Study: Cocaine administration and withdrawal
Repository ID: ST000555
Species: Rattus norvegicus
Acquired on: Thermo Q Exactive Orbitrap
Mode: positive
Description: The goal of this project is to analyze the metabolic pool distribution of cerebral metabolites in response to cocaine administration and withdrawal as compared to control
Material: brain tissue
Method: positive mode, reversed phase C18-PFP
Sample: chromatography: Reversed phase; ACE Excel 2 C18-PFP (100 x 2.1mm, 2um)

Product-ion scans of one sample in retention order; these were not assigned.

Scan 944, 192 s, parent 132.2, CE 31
86.1:100

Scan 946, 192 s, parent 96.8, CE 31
97.1:13 79.1:90 69.1:100 66.9:14 65.1:18 57.1:10 55.2:31

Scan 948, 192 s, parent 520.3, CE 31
503.2:100

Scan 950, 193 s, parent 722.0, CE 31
711.9:26 679.5:100 663.2:27 660.5:28 617.2:38 605.9:44 570.5:71 568.8:27 561.6:33 521.1:40

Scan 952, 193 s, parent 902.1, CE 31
889.1:7 878.6:10 877.4:8 867.3:8 853.2:27 852.3:100 843.2:15 822.2:11 798.6:9 520.9:10

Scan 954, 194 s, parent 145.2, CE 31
127.0:44 103.1:5 86.1:7 85.1:100

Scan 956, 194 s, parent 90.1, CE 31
73.2:8 72.0:100 62.1:78 61.4:74 60.3:7

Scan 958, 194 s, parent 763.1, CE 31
724.0:100 714.4:4 691.0:38 686.4:4

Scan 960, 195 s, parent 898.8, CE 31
885.0:9 878.5:13 859.5:10 850.9:7 846.3:25 845.3:100 836.5:10 817.8:10 763.5:8 521.0:10

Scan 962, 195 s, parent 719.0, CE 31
706.7:43 675.1:49 674.5:73 663.5:35 656.1:46 638.5:41 613.6:35 606.1:58 570.4:100 520.9:50

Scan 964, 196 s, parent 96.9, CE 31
97.2:9 79.2:24 69.1:100 55.1:44

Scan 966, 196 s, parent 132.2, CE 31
86.1:100
